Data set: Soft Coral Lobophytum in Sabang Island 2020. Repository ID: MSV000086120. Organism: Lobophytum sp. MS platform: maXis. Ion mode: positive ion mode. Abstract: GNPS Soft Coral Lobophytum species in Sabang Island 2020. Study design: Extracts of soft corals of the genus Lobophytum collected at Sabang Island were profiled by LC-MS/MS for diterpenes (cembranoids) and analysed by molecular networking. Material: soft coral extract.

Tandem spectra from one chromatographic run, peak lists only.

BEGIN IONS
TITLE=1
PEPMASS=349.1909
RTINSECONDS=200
119.0563 999
105.0391 965
145.0748 812
149.0710 772
133.0740 751
159.0927 722
161.0721 704
131.0583 693
93.0375 671
171.0942 663
165.0670 620
123.0515 619
147.0549 615
107.0548 599
END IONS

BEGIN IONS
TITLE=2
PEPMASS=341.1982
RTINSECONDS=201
341.1978 999
339.1846 120
119.0582 107
109.0341 103
145.0750 93
95.0535 90
173.1104 87
129.0419 83
117.0438 83
121.0747 82
131.0582 81
158.0806 77
143.0597 76
211.1316 75
END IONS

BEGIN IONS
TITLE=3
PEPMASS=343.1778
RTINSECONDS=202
343.1778 999
341.1984 18
145.0755 14
171.0937 11
143.0596 10
119.0560 9
107.0551 8
157.0757 8
169.0787 8
147.0929 7
133.0752 7
341.1620 7
105.0395 7
197.1095 6
END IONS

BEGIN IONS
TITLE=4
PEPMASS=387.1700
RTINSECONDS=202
385.1907 999
299.1126 628
357.1575 268
313.1291 139
353.1636 124
371.1741 100
287.1150 85
327.1433 68
133.0735 50
300.1151 45
354.1666 44
121.0725 43
119.0576 43
107.0557 41
END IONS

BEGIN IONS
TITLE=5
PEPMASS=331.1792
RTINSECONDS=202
161.0722 999
105.0392 994
131.0580 882
145.0755 866
119.0564 846
147.0558 817
175.0893 806
157.0766 781
133.0734 743
159.0565 739
107.0550 737
173.0730 724
135.0533 708
143.0593 641
END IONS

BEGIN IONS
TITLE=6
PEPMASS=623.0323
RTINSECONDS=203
623.0317 999
540.0033 758
477.9848 309
558.0150 274
475.9897 170
455.9827 154
393.9623 144
413.9702 97
415.9666 95
541.0080 91
351.9510 64
331.9441 61
457.9771 53
343.2148 50
END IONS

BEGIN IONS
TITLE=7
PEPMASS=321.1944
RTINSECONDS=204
153.0662 999
107.0552 303
105.0392 160
125.0678 126
119.0571 104
133.0740 82
154.0700 79
109.0707 72
145.0755 71
135.0533 57
159.0926 46
131.0587 41
125.0313 39
157.0772 37
END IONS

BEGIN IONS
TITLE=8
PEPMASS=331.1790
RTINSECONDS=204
119.0571 999
145.0757 988
131.0578 908
105.0395 899
161.0719 793
171.0939 788
143.0591 740
133.0741 739
121.0717 719
159.0928 718
135.0537 710
183.0948 678
157.0771 641
177.0698 634
END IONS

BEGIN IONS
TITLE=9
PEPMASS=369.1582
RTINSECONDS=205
369.1581 999
133.0744 81
119.0565 78
121.0725 65
171.0961 64
145.0769 64
157.0752 57
131.0596 54
107.0558 51
93.0370 49
177.0682 47
161.0715 47
105.0394 44
91.0225 42
END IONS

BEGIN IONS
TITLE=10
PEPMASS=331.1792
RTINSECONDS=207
119.0568 999
145.0751 860
157.0768 845
121.0727 800
131.0583 790
133.0738 764
93.0377 761
159.0918 721
105.0392 693
161.0720 646
107.0551 646
177.0691 639
135.0535 613
149.0709 576
END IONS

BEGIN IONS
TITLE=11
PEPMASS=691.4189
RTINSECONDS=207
357.1938 999
355.1783 574
358.1981 231
359.2086 182
356.1812 172
343.2136 89
343.1772 81
339.1833 67
341.1984 51
373.1892 41
360.2132 37
361.2235 34
371.1741 29
340.1883 23
END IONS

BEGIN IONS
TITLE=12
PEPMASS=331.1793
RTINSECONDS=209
145.0757 999
119.0566 991
157.0769 969
105.0390 944
121.0727 892
133.0741 860
135.0537 787
149.0714 736
143.0602 730
159.0919 710
131.0585 698
107.0550 673
175.0897 653
161.0719 648
END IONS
